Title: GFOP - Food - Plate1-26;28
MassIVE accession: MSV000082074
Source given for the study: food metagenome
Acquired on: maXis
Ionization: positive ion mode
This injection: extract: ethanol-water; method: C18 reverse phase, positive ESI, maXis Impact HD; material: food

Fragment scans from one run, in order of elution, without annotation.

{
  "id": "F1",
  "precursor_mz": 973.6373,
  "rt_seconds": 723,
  "mz_array": [973.6346,886.0879,885.5775,283.2648,886.5923,311.2956,284.2699],
  "intensity_array": [100,14,8,8,6,5,5]
}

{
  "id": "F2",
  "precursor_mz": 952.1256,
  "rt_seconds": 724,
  "mz_array": [952.1230,283.2613,311.2917,886.0900,886.5789],
  "intensity_array": [100,5,5,4,3]
}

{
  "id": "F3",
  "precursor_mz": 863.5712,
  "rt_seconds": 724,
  "mz_array": [863.5695,311.2937,862.0543],
  "intensity_array": [100,5,2]
}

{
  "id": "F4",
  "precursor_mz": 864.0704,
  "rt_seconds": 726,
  "mz_array": [864.0724,283.2628,311.2965,862.2399,284.2645],
  "intensity_array": [100,4,4,3,3]
}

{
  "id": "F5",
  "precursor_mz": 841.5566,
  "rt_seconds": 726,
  "mz_array": [841.5546,311.2936,664.6271,839.6406],
  "intensity_array": [100,4,3,3]
}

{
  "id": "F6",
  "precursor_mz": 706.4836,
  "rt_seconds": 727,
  "mz_array": [706.4827,641.5145,642.5125,703.3895],
  "intensity_array": [100,31,12,3]
}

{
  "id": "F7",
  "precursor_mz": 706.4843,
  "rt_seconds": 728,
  "mz_array": [706.4844,641.5148,642.5134,409.7716,703.4854],
  "intensity_array": [100,16,3,2,2]
}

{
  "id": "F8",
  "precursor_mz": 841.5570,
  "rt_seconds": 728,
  "mz_array": [841.5561,839.5865,283.2624,664.6304,311.2964],
  "intensity_array": [100,2,2,2,2]
}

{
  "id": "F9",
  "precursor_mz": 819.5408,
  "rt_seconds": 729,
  "mz_array": [819.5433,817.0554,816.5569,283.2610,817.5538,818.0317],
  "intensity_array": [100,3,3,3,2,2]
}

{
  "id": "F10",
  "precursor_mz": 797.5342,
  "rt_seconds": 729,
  "mz_array": [797.5299,795.5836],
  "intensity_array": [100,4]
}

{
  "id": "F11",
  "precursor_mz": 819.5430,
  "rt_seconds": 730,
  "mz_array": [819.5450,311.2940,817.0638],
  "intensity_array": [100,3,3]
}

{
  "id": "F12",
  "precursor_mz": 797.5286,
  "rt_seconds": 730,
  "mz_array": [797.5288,795.5561],
  "intensity_array": [100,10]
}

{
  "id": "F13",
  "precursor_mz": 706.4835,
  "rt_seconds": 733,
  "mz_array": [706.4838,409.2692,380.7545],
  "intensity_array": [100,1,1]
}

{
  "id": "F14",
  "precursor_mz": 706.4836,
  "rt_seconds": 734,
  "mz_array": [706.4838,554.3716,438.2905,467.8143,409.2680,438.7968],
  "intensity_array": [100,2,2,1,1,1]
}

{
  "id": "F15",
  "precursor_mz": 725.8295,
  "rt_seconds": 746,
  "mz_array": [725.8312,685.4315,686.4373,722.4867,722.9891,723.4809,723.9944],
  "intensity_array": [100,31,11,10,8,5,4]
}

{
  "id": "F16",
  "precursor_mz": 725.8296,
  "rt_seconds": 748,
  "mz_array": [725.8308,685.4349,722.4868,722.9849,686.4346,591.4965,723.4922,723.9987,148.9953],
  "intensity_array": [100,19,12,11,10,7,5,4,2]
}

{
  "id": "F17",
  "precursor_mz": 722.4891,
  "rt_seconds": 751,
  "mz_array": [722.4880,685.4318,591.4935,311.2945,663.4600,283.2632,438.2870,284.2676,686.4397],
  "intensity_array": [100,12,7,7,5,5,4,4,4]
}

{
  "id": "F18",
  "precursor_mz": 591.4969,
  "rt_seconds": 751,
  "mz_array": [591.4975,589.4191,310.3158,588.5574],
  "intensity_array": [100,13,6,6]
}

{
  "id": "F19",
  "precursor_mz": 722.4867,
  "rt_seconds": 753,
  "mz_array": [722.4871,685.4421],
  "intensity_array": [100,26]
}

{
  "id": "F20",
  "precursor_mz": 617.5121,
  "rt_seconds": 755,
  "mz_array": [617.5120,540.0032,477.9873,615.5685,123.0465,558.0168],
  "intensity_array": [100,11,7,5,4,4]
}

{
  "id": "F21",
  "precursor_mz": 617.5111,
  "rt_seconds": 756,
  "mz_array": [617.5120,540.0050,475.9947,393.9693,289.9476],
  "intensity_array": [100,23,10,8,6]
}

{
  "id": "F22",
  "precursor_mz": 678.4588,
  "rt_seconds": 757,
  "mz_array": [678.4608,311.2898],
  "intensity_array": [100,3]
}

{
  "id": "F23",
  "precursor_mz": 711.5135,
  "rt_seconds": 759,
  "mz_array": [643.5260,644.5312,645.5264,647.5612],
  "intensity_array": [100,47,10,5]
}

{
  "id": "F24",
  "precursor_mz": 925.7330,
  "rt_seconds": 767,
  "mz_array": [925.7332,922.1113,922.6180,921.6239,923.1152,923.6331,924.1387],
  "intensity_array": [100,26,21,10,9,6,3]
}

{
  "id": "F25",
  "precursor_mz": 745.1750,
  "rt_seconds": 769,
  "mz_array": [745.1787,744.8437,745.5107,745.6342,744.4920],
  "intensity_array": [100,98,78,5,3]
}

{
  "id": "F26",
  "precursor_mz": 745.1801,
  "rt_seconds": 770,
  "mz_array": [745.1785,744.8439,745.5134,745.0434],
  "intensity_array": [100,76,73,2]
}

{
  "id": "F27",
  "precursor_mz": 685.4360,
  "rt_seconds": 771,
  "mz_array": [685.4351,682.4718,617.5206],
  "intensity_array": [100,6,5]
}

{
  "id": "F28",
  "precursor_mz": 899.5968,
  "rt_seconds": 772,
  "mz_array": [899.6011,833.5569],
  "intensity_array": [100,5]
}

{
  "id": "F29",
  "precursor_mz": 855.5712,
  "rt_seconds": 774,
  "mz_array": [855.5742,311.2938],
  "intensity_array": [100,8]
}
